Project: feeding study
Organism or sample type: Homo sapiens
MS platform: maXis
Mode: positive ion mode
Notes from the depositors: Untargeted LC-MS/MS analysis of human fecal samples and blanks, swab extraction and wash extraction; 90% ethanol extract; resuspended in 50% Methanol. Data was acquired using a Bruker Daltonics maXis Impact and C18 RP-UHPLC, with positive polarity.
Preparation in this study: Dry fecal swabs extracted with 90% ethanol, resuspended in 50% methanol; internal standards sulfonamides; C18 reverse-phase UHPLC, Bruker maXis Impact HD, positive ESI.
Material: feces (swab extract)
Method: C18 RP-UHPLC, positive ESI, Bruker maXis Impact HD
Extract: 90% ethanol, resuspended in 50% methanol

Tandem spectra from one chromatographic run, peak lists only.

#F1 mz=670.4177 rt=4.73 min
Big peaks (over 20%): [89.062 102.069 124.083 133.088 177.115]
Mid-size peaks (5 to 20%): [73.029 87.045 144.081 146.094 155.104 175.101 178.117 209.081 221.144 311.155 353.194 545.215 667.379]

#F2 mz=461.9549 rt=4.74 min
Big peaks (over 20%): [73.030 89.061 102.069 133.088 177.115]
Mid-size peaks (5 to 20%): [80.056 87.046 90.065 123.044 124.081 130.051 131.071 134.093 137.060]
Small peaks (up to 5%): [148.061 166.091 197.082 299.147]

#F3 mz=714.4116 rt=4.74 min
Big peaks (over 20%): [714.411]
Mid-size peaks (5 to 20%): [133.088 144.079 166.092 177.115]
Small peaks (up to 5%): [89.061 124.082 134.091 155.101 178.116 188.105 210.119 221.141 265.166 711.403 711.905 712.410 712.908]

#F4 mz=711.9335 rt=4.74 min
Big peaks (over 20%): [89.061 133.088 144.078 166.093 177.115]
Mid-size peaks (5 to 20%): [87.047 102.068 124.082 131.072 134.090 155.102 175.098 188.105 221.142 232.134]
Small peaks (up to 5%): [117.092 146.096 309.193]

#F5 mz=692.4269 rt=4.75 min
Big peaks (over 20%): [89.061 102.070 133.088 155.101 177.115]
Mid-size peaks (5 to 20%): [87.045 111.074 124.082 146.095 168.109 188.104 199.127 209.082 221.142 389.126 430.336 689.390 689.906]

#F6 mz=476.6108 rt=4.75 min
Big peaks (over 20%): [73.029 89.061 102.068 133.088 177.115]
Mid-size peaks (5 to 20%): [80.056 87.046 124.082 131.070 144.079 146.096 221.141 378.323]
Small peaks (up to 5%): [155.101 166.092 174.075]

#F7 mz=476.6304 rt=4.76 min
Big peaks (over 20%): [73.030 89.061 102.069 124.082 133.087 177.115]
Mid-size peaks (5 to 20%): [80.056 87.046 131.072 134.091 144.079 146.097 155.100 378.316]
Small peaks (up to 5%): [90.065 117.094 166.091]

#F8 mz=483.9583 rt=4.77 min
Big peaks (over 20%): [89.061 102.069 124.083 133.088 177.115]
Mid-size peaks (5 to 20%): [73.030 80.056 87.045 131.072 144.079 146.095 166.090 221.143 305.163 393.215 437.243 481.270 482.267]

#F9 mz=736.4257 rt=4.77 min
Big peaks (over 20%): [736.426]
Mid-size peaks (5 to 20%): [89.061 133.087 177.114]
Small peaks (up to 5%): [87.045 102.070 124.083 131.071 144.079 155.102 166.092 188.106 221.141 232.132 485.235 733.412 733.914 734.416]

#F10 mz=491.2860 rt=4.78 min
Big peaks (over 20%): [89.061 133.088 396.333 414.343]
Mid-size peaks (5 to 20%): [73.030 80.056 102.070 124.083 177.115 397.336 415.346]
Small peaks (up to 5%): [87.046 131.071 144.078]

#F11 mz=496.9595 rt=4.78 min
Big peaks (over 20%): [89.061 133.087 396.332 414.343 415.346]
Mid-size peaks (5 to 20%): [73.030 102.069 124.082 144.079 177.114 397.336 416.357 494.302]
Small peaks (up to 5%): [221.141 495.303]

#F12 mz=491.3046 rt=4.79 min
Big peaks (over 20%): [89.061 133.088 396.332 414.342]
Mid-size peaks (5 to 20%): [73.030 80.056 87.046 102.069 124.082 177.114 397.336 415.345]
Small peaks (up to 5%): [146.096]
